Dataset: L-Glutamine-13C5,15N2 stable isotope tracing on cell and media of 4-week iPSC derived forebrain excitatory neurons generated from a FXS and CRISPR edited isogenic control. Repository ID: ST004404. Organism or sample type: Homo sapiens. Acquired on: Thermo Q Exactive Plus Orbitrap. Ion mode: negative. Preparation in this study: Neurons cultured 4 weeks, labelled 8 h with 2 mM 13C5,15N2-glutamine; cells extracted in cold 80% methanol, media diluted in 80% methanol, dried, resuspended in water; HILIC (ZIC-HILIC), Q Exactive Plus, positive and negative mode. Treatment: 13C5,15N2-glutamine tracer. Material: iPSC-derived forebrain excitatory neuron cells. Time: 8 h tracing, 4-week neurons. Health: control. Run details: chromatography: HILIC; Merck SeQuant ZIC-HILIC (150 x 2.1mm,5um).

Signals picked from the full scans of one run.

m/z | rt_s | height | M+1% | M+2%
258.100 | 399 | 3.0e5 | - | -
268.095 | 399 | 3.0e5 | - | -
72.992 | 399 | 3.0e5 | - | -
266.116 | 399 | 3.0e5 | - | -
231.100 | 399 | 2.9e5 | - | -
294.111 | 399 | 2.9e5 | - | -
271.095 | 399 | 2.9e5 | - | -
256.084 | 399 | 2.8e5 | - | -
240.100 | 399 | 2.8e5 | - | -
234.099 | 399 | 2.8e5 | - | -
239.069 | 399 | 2.7e5 | - | -
92.013 | 399 | 2.7e5 | - | -
296.127 | 399 | 2.6e5 | - | -
226.109 | 399 | 2.6e5 | - | -
207.051 | 399 | 2.6e5 | - | -
217.109 | 399 | 2.6e5 | - | -
190.081 | 399 | 2.5e5 | - | -
242.068 | 399 | 2.5e5 | - | -
201.041 | 399 | 2.5e5 | - | -
285.111 | 399 | 2.5e5 | - | -
152.082 | 399 | 2.5e5 | - | -
254.116 | 399 | 2.4e5 | - | -
280.095 | 399 | 2.4e5 | - | -
176.093 | 399 | 2.3e5 | - | -
273.111 | 399 | 2.3e5 | - | -
276.100 | 399 | 2.3e5 | - | -
226.084 | 399 | 2.3e5 | - | -
241.121 | 399 | 2.3e5 | - | -
281.116 | 399 | 2.3e5 | - | -
167.045 | 399 | 2.3e5 | - | -
229.073 | 399 | 2.2e5 | - | -
233.104 | 399 | 2.2e5 | - | -
253.121 | 399 | 2.2e5 | - | -
204.052 | 399 | 2.2e5 | - | -
238.073 | 399 | 2.2e5 | - | -
245.115 | 399 | 2.2e5 | - | -
270.111 | 399 | 2.2e5 | - | -
279.100 | 399 | 2.1e5 | - | -
256.120 | 399 | 2.0e5 | - | -
227.093 | 399 | 2.0e5 | - | -
224.057 | 399 | 2.0e5 | - | -
126.055 | 399 | 2.0e5 | - | -
256.095 | 399 | 2.0e5 | - | -
223.083 | 399 | 1.9e5 | - | -
236.094 | 399 | 1.9e5 | - | -
308.127 | 399 | 1.9e5 | - | -
283.131 | 399 | 1.9e5 | - | -
235.083 | 399 | 1.9e5 | - | -
192.041 | 399 | 1.9e5 | - | -
263.105 | 399 | 1.8e5 | - | -
306.111 | 399 | 1.8e5 | - | -
260.079 | 399 | 1.8e5 | - | -
72.008 | 399 | 1.8e5 | - | -
243.089 | 399 | 1.8e5 | - | -
272.116 | 399 | 1.7e5 | - | -
233.068 | 399 | 1.7e5 | - | -
265.085 | 399 | 1.7e5 | - | -
284.127 | 399 | 1.7e5 | - | -
234.063 | 399 | 1.7e5 | - | -
280.132 | 399 | 1.7e5 | - | -
299.127 | 399 | 1.7e5 | - | -
99.055 | 399 | 1.6e5 | - | -
321.122 | 399 | 1.6e5 | - | -
260.115 | 399 | 1.6e5 | - | -
228.052 | 399 | 1.6e5 | - | -
245.079 | 399 | 1.6e5 | - | -
290.116 | 399 | 1.6e5 | - | -
292.132 | 399 | 1.5e5 | - | -
262.094 | 399 | 1.5e5 | - | -
269.080 | 399 | 1.5e5 | - | -
287.127 | 399 | 1.5e5 | - | -
238.109 | 399 | 1.5e5 | - | -
335.138 | 399 | 1.5e5 | - | -
258.111 | 399 | 1.5e5 | - | -
248.115 | 399 | 1.5e5 | - | -
279.111 | 399 | 1.5e5 | - | -
229.109 | 399 | 1.5e5 | - | -
112.014 | 399 | 1.4e5 | - | -
563.229 | 399 | 1.4e5 | 28 | -
545.177 | 400 | 5.6e5 | 25 | 5
282.099 | 400 | 1.5e5 | - | -
140.071 | 400 | 1.5e5 | - | -
472.230 | 400 | 1.2e5 | 18 | -
335.100 | 400 | 1.2e5 | - | -
278.125 | 400 | 1.2e5 | - | -
294.099 | 400 | 9.3e4 | - | -
286.971 | 400 | 1.1e5 | - | -
403.173 | 402 | 1.1e5 | 17 | -
163.039 | 403 | 4.2e5 | - | -
150.055 | 403 | 2.6e5 | - | -
157.086 | 403 | 1.5e5 | - | -
152.001 | 403 | 1.3e5 | - | -
361.141 | 403 | 1.8e5 | - | -
186.086 | 404 | 5.2e5 | - | -
399.097 | 404 | 5.1e5 | 24 | 9
170.996 | 404 | 4.4e5 | - | -
119.049 | 404 | 2.9e5 | - | -
181.063 | 404 | 1.8e5 | - | -
143.070 | 404 | 1.6e5 | - | -
297.153 | 404 | 1.5e5 | 33 | -
84.019 | 404 | 1.5e5 | - | -
432.009 | 404 | 1.3e5 | - | -
389.143 | 404 | 1.2e5 | - | -
79.956 | 404 | 1.1e5 | - | -
133.065 | 404 | 1.1e5 | - | -
107.049 | 404 | 1.0e5 | - | -
83.012 | 404 | 1.0e5 | - | -
586.180 | 405 | 2.9e5 | 41 | 6
440.148 | 405 | 1.7e5 | 19 | -
564.184 | 405 | 1.4e5 | - | -
391.155 | 406 | 4.9e5 | 16 | -
325.184 | 406 | 2.9e5 | - | -
169.097 | 406 | 2.4e5 | - | -
134.060 | 406 | 2.3e5 | - | -
218.022 | 406 | 1.5e5 | - | -
102.055 | 406 | 1.5e5 | - | -
123.044 | 406 | 1.2e5 | - | -
522.183 | 406 | 1.2e5 | - | -
103.039 | 406 | 1.1e5 | - | -
292.141 | 406 | 9.7e4 | - | -
139.006 | 406 | 9.5e4 | - | -
405.105 | 407 | 3.5e5 | 23 | -
456.143 | 407 | 1.7e5 | 25 | -
194.083 | 407 | 1.3e5 | - | -
336.899 | 407 | 1.1e5 | - | -
103.998 | 407 | 9.6e4 | - | -
215.009 | 407 | 9.1e4 | - | -
406.903 | 407 | 9.1e4 | - | -
265.044 | 408 | 2.3e5 | - | -
232.924 | 409 | 2.8e5 | - | -
151.039 | 409 | 1.2e5 | - | -
421.079 | 409 | 9.8e4 | - | -
312.110 | 409 | 1.2e5 | - | -
149.023 | 410 | 1.1e5 | - | -
121.028 | 412 | 8.0e5 | - | -
242.041 | 412 | 2.5e5 | 5 | -
221.154 | 412 | 1.2e5 | - | -
308.013 | 412 | 1.0e5 | - | -
205.159 | 413 | 1.9e5 | - | -
116.927 | 413 | 1.1e5 | - | -
134.047 | 414 | 3.9e5 | - | -
158.081 | 414 | 1.6e5 | - | -
174.954 | 414 | 1.1e5 | - | -
139.014 | 416 | 2.0e5 | - | -
173.957 | 416 | 1.6e5 | - | -
90.970 | 416 | 1.5e5 | - | -
298.130 | 417 | 2.6e5 | - | -
74.992 | 417 | 1.1e5 | - | -
254.105 | 419 | 5.7e5 | - | -
222.077 | 419 | 3.2e5 | - | -
118.050 | 419 | 1.3e5 | - | -
120.065 | 419 | 1.2e5 | - | -
222.098 | 419 | 1.1e5 | - | -
245.079 | 419 | 9.7e4 | - | -
144.066 | 419 | 8.9e4 | - | -
364.102 | 419 | 1.5e5 | 12 | -
190.081 | 420 | 1.1e5 | - | -
211.062 | 420 | 1.1e5 | - | -
186.041 | 422 | 2.0e5 | - | -
152.072 | 422 | 1.5e5 | - | -
162.959 | 422 | 1.5e5 | - | -
173.065 | 422 | 1.0e5 | - | -
138.019 | 422 | 9.0e4 | - | -
100.984 | 423 | 1.6e5 | - | -
296.102 | 423 | 3.2e5 | - | -
172.097 | 425 | 2.1e5 | - | -
72.992 | 425 | 1.7e5 | - | -
338.004 | 425 | 1.7e5 | - | -
93.027 | 425 | 1.4e5 | - | -
344.102 | 425 | 1.4e5 | - | -
195.051 | 425 | 1.1e5 | - | -
84.044 | 425 | 9.4e4 | - | -
147.030 | 426 | 7.5e5 | - | -
155.035 | 426 | 7.3e5 | - | -
165.077 | 426 | 6.5e5 | - | -
132.019 | 426 | 6.3e5 | - | -
200.057 | 426 | 6.2e5 | - | -
255.100 | 426 | 5.4e5 | - | -
241.084 | 426 | 5.3e5 | - | -
226.073 | 426 | 5.0e5 | - | -
182.046 | 426 | 5.0e5 | - | -
199.073 | 426 | 5.0e5 | - | -
115.014 | 426 | 4.9e5 | - | -
232.084 | 426 | 4.7e5 | - | -
144.019 | 426 | 4.7e5 | - | -
239.105 | 426 | 4.6e5 | - | -
229.084 | 426 | 4.5e5 | - | -
185.046 | 426 | 4.5e5 | - | -
230.068 | 426 | 4.1e5 | - | -
223.073 | 426 | 3.9e5 | - | -
244.084 | 426 | 3.8e5 | - | -
180.077 | 426 | 3.7e5 | - | -
224.094 | 426 | 3.6e5 | - | -
252.100 | 426 | 3.0e5 | 3 | -
155.045 | 426 | 3.0e5 | - | -
123.030 | 426 | 2.8e5 | - | -
160.070 | 426 | 2.8e5 | - | -
123.066 | 426 | 2.6e5 | - | -
197.057 | 426 | 2.5e5 | - | -
215.057 | 426 | 2.5e5 | - | -
141.020 | 426 | 2.5e5 | - | -
188.082 | 426 | 2.4e5 | - | -
271.095 | 426 | 2.4e5 | - | -
226.109 | 426 | 2.4e5 | - | -
121.003 | 426 | 2.3e5 | - | -
259.095 | 426 | 2.3e5 | - | -
131.060 | 426 | 2.3e5 | - | -
264.101 | 426 | 2.3e5 | 6 | -
180.041 | 426 | 2.2e5 | - | -
126.019 | 426 | 2.1e5 | - | -
266.116 | 426 | 2.1e5 | - | -
189.089 | 426 | 2.1e5 | - | -
253.121 | 426 | 2.1e5 | - | -
204.052 | 426 | 2.0e5 | - | -
231.088 | 426 | 1.9e5 | - | -
285.111 | 426 | 1.9e5 | - | -
168.077 | 426 | 1.9e5 | - | -
106.043 | 426 | 1.9e5 | - | -
201.041 | 426 | 1.8e5 | - | -
167.045 | 426 | 1.8e5 | - | -
122.054 | 426 | 1.7e5 | - | -
270.111 | 426 | 1.7e5 | - | -
139.061 | 426 | 1.6e5 | - | -
260.115 | 426 | 1.6e5 | - | -
175.025 | 426 | 1.6e5 | - | -
226.084 | 426 | 1.6e5 | - | -
215.104 | 426 | 1.6e5 | - | -
245.079 | 426 | 1.6e5 | - | -
162.041 | 426 | 1.6e5 | - | -
244.120 | 426 | 1.5e5 | - | -
145.059 | 426 | 1.5e5 | - | -
209.067 | 426 | 1.5e5 | - | -
179.093 | 426 | 1.5e5 | - | -
176.093 | 426 | 1.5e5 | - | -
160.087 | 426 | 1.5e5 | - | -
235.083 | 426 | 1.5e5 | - | -
199.098 | 426 | 1.4e5 | - | -
308.127 | 426 | 1.4e5 | - | -
241.121 | 426 | 1.4e5 | - | -
269.080 | 426 | 1.4e5 | - | -
270.100 | 426 | 1.4e5 | - | -
192.041 | 426 | 1.3e5 | - | -
236.078 | 426 | 1.3e5 | - | -
284.127 | 426 | 1.3e5 | - | -
279.100 | 426 | 1.3e5 | - | -
228.052 | 426 | 1.3e5 | - | -
136.039 | 426 | 1.3e5 | - | -
290.116 | 426 | 1.3e5 | - | -
261.111 | 426 | 1.2e5 | - | -
248.115 | 426 | 1.2e5 | - | -
272.116 | 426 | 1.2e5 | - | -
217.092 | 426 | 1.1e5 | - | -
229.109 | 426 | 1.1e5 | - | -
254.069 | 426 | 1.1e5 | - | -
206.057 | 426 | 1.1e5 | - | -
260.980 | 426 | 1.1e5 | - | -
247.084 | 426 | 1.1e5 | - | -
229.092 | 426 | 1.0e5 | - | -
310.142 | 426 | 1.0e5 | - | -
234.063 | 426 | 1.0e5 | - | -
246.063 | 426 | 9.8e4 | - | -
312.122 | 426 | 9.6e4 | - | -
123.044 | 426 | 9.3e4 | - | -
163.024 | 427 | 3.3e5 | - | -
351.067 | 427 | 1.4e5 | 32 | -
258.982 | 427 | 1.3e5 | - | -
80.915 | 429 | 3.6e5 | - | -
174.041 | 429 | 2.6e5 | - | -
208.062 | 429 | 1.8e5 | - | -
129.029 | 429 | 1.6e5 | - | -
110.071 | 429 | 1.5e5 | - | -
103.039 | 429 | 1.3e5 | - | -
85.039 | 429 | 1.2e5 | - | -
157.086 | 429 | 1.2e5 | - | -
324.122 | 429 | 1.0e5 | - | -
322.058 | 429 | 1.0e5 | - | -
224.069 | 429 | 9.6e4 | - | -
78.917 | 430 | 3.4e5 | - | -
221.997 | 430 | 1.9e5 | - | -
171.102 | 430 | 1.5e5 | - | -
112.014 | 430 | 1.0e5 | - | -
255.822 | 430 | 1.3e5 | - | -
257.819 | 430 | 1.2e5 | - | -
323.060 | 430 | 1.2e5 | - | -
323.079 | 432 | 5.4e5 | 12 | -
121.028 | 432 | 4.8e5 | - | -
106.048 | 432 | 3.1e5 | - | -
91.039 | 432 | 1.7e5 | - | -
322.083 | 432 | 1.3e5 | - | -
233.068 | 432 | 1.2e5 | - | -
232.120 | 432 | 1.1e5 | - | -
225.078 | 432 | 1.0e5 | - | -
293.127 | 432 | 9.1e4 | - | -
293.049 | 432 | 4.3e5 | - | -
192.988 | 433 | 3.8e5 | - | -
309.064 | 433 | 2.5e5 | - | -
313.024 | 433 | 1.1e5 | - | -
411.106 | 433 | 9.5e4 | - | -
278.057 | 433 | 5.7e5 | - | -
228.089 | 435 | 8.1e5 | - | -
89.013 | 435 | 7.3e5 | - | -
193.072 | 435 | 6.5e5 | - | -
158.035 | 435 | 6.0e5 | - | -
170.046 | 435 | 4.2e5 | - | -
242.105 | 435 | 4.1e5 | - | -
240.089 | 435 | 4.0e5 | - | -
189.041 | 435 | 3.5e5 | - | -
227.105 | 435 | 3.5e5 | - | -
251.105 | 435 | 3.3e5 | - | -
246.100 | 435 | 2.9e5 | - | -
141.020 | 435 | 2.9e5 | - | -
124.014 | 435 | 2.8e5 | - | -
181.051 | 435 | 2.8e5 | - | -
258.100 | 435 | 2.7e5 | - | -
119.043 | 435 | 2.5e5 | - | -
221.068 | 435 | 2.2e5 | - | -
256.084 | 435 | 2.2e5 | - | -
215.057 | 435 | 2.2e5 | - | -
268.096 | 435 | 2.1e5 | - | -
280.097 | 435 | 2.1e5 | - | -
188.046 | 435 | 2.1e5 | - | -
170.071 | 435 | 2.0e5 | - | -
296.127 | 435 | 2.0e5 | - | -
214.109 | 435 | 1.9e5 | - | -
239.069 | 435 | 1.9e5 | - | -
231.100 | 435 | 1.9e5 | - | -
229.073 | 435 | 1.8e5 | - | -
256.095 | 435 | 1.6e5 | - | -
250.085 | 435 | 1.6e5 | - | -
283.095 | 435 | 1.5e5 | - | -
233.104 | 435 | 1.4e5 | - | -
297.111 | 435 | 1.4e5 | - | -
139.014 | 435 | 1.4e5 | - | -
103.029 | 435 | 1.4e5 | - | -
245.116 | 435 | 1.3e5 | - | -
209.067 | 435 | 1.3e5 | - | -
236.094 | 435 | 1.2e5 | - | -
223.083 | 435 | 1.2e5 | - | -
246.063 | 435 | 1.2e5 | - | -
254.068 | 435 | 1.1e5 | - | -
286.106 | 435 | 1.1e5 | - | -
275.090 | 435 | 1.1e5 | - | -
274.095 | 435 | 1.0e5 | - | -
255.065 | 435 | 9.6e4 | - | -
293.116 | 435 | 9.2e4 | - | -
230.104 | 435 | 5.2e5 | - | -
269.116 | 435 | 2.9e5 | - | -
150.030 | 436 | 8.3e5 | - | -
138.030 | 436 | 8.1e5 | - | -
188.057 | 436 | 8.0e5 | - | -
174.066 | 436 | 7.8e5 | - | -
120.019 | 436 | 7.6e5 | - | -
200.094 | 436 | 7.5e5 | - | -
161.082 | 436 | 7.5e5 | - | -
174.078 | 436 | 7.0e5 | - | -
212.094 | 436 | 6.9e5 | - | -
203.093 | 436 | 6.9e5 | - | -
139.050 | 436 | 6.7e5 | - | -
191.093 | 436 | 6.3e5 | - | -
140.045 | 436 | 5.8e5 | - | -
151.050 | 436 | 5.7e5 | - | -
142.040 | 436 | 5.7e5 | - | -
203.057 | 436 | 5.5e5 | - | -
176.046 | 436 | 5.4e5 | - | -
158.071 | 436 | 5.2e5 | - | -
134.046 | 436 | 5.0e5 | - | -
151.061 | 436 | 5.0e5 | - | -
243.100 | 436 | 4.9e5 | 4 | -
162.030 | 436 | 4.8e5 | - | -
176.082 | 436 | 4.8e5 | - | -
110.043 | 436 | 4.6e5 | - | -
172.051 | 436 | 4.6e5 | - | -
149.035 | 436 | 4.5e5 | - | -
217.073 | 436 | 4.4e5 | - | -
104.024 | 436 | 4.1e5 | - | -
190.062 | 436 | 4.1e5 | - | -
117.045 | 436 | 3.9e5 | - | -
147.055 | 436 | 3.7e5 | - | -
213.078 | 436 | 3.7e5 | - | -
209.060 | 436 | 3.7e5 | - | -
219.088 | 436 | 3.4e5 | - | -
192.077 | 436 | 3.4e5 | - | -
146.046 | 436 | 3.2e5 | - | -
197.083 | 436 | 3.2e5 | - | -
153.030 | 436 | 3.1e5 | - | -
141.029 | 436 | 2.8e5 | - | -
93.044 | 436 | 2.5e5 | - | -
187.098 | 436 | 2.2e5 | - | -
215.068 | 436 | 2.2e5 | - | -
192.088 | 436 | 2.1e5 | - | -
119.048 | 436 | 2.1e5 | - | -
234.099 | 436 | 1.9e5 | - | -
334.992 | 436 | 1.9e5 | - | -
149.071 | 436 | 1.9e5 | - | -
151.070 | 436 | 1.8e5 | - | -
165.066 | 436 | 1.6e5 | - | -
195.051 | 436 | 1.4e5 | - | -
224.057 | 436 | 1.4e5 | - | -
144.043 | 436 | 1.3e5 | - | -
283.131 | 436 | 1.2e5 | - | -
